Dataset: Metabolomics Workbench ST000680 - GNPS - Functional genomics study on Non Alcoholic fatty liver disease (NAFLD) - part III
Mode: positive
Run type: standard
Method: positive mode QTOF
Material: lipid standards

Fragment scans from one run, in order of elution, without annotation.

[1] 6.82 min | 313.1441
strong (>30%): 91.056 149.023 205.084 313.146
weak (<5%): 239.066 296.223

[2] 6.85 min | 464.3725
strong (>30%): 74.098 464.378
medium (5-30%): 343.016 354.374 382.400 429.097 431.098 447.116 447.355
weak (<5%): 88.122 256.268 341.001 417.317 447.328 447.376

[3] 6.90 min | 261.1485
strong (>30%): 98.978 99.978 160.008
medium (5-30%): 160.034 201.003

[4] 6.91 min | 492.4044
strong (>30%): 102.129 492.409
medium (5-30%): 382.399 391.286 419.345 475.296
weak (<5%): 149.023 167.064 382.433 475.403

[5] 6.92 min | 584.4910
strong (>30%): 549.444 549.463 584.486
medium (5-30%): 195.120 223.097 493.385 567.450 567.477
weak (<5%): 57.075 139.038 279.160 475.391

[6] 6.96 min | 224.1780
strong (>30%): 224.174
medium (5-30%): 77.043 141.138 150.024 163.964 182.121 207.158
weak (<5%): 123.050 123.059 140.121 150.039

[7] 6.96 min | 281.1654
strong (>30%): 149.023 150.027 151.029 281.164
medium (5-30%): 205.086 206.087 207.091
weak (<5%): 122.033 123.033

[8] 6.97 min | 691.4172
strong (>30%): 301.141 413.266 691.417

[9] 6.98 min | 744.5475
strong (>30%): 603.531 744.548
medium (5-30%): 742.163

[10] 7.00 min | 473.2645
strong (>30%): 473.268
medium (5-30%): 59.063 413.269
weak (<5%): 102.133 195.071 414.278 456.416

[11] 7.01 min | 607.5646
strong (>30%): 495.281 551.318 590.476
medium (5-30%): 59.061 217.099 255.123 329.248 495.248 590.516

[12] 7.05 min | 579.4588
strong (>30%): 301.139
medium (5-30%): 579.458

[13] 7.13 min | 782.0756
strong (>30%): 782.075
medium (5-30%): 492.338 492.358 646.927
weak (<5%): 433.271 493.353 493.375 511.789 534.518 646.437 654.283 741.471

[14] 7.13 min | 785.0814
strong (>30%): 579.534 601.516 725.507
medium (5-30%): 146.980 602.515 726.513 782.080 785.082

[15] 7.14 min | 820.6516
strong (>30%): 762.600
medium (5-30%): 184.072 820.650

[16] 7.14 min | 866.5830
strong (>30%): 784.575 866.580
medium (5-30%): 725.506
weak (<5%): 579.530 601.518

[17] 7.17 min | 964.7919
strong (>30%): 574.516 964.793
medium (5-30%): 413.265

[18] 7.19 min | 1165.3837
strong (>30%): 725.496 784.582 1165.383
medium (5-30%): 612.596 1135.233
weak (<5%): 611.599 725.538 785.625

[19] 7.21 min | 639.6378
strong (>30%): 639.640
medium (5-30%): 88.113 534.525 552.537
weak (<5%): 264.268 282.276 516.506

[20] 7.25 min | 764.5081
strong (>30%): 184.073 579.533 764.512
medium (5-30%): 185.077
weak (<5%): 186.077

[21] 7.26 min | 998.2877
strong (>30%): 998.288
medium (5-30%): 355.070 371.102 429.088 445.120 503.107 963.251
weak (<5%): 221.086 223.064 266.999 281.052 297.086 341.019 415.037 519.138 720.562 947.231

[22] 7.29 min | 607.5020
strong (>30%): 607.504
medium (5-30%): 59.063 590.485

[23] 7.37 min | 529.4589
strong (>30%): 529.463
medium (5-30%): 235.169 487.446
weak (<5%): 149.061 167.070 175.112 217.153 219.168 219.178 233.191 251.092 417.340 473.395

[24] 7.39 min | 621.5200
strong (>30%): 604.502 621.516
medium (5-30%): 59.060 526.212 604.467
weak (<5%): 561.205

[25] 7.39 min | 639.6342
strong (>30%): 88.114 534.513 639.632
medium (5-30%): 534.536 552.529

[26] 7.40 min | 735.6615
strong (>30%): 735.656
medium (5-30%): 345.174 356.987 610.282 648.570
weak (<5%): 88.111 386.008 670.346

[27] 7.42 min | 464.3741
strong (>30%): 74.098 382.399
medium (5-30%): 149.026 171.137

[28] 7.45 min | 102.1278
strong (>30%): 60.047 102.129
medium (5-30%): 60.084

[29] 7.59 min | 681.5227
strong (>30%): 608.394 664.455
medium (5-30%): 440.206 495.267 496.270 551.329 552.332 607.391
weak (<5%): 663.453

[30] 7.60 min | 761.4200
strong (>30%): 761.418
weak (<5%): 97.078 99.094
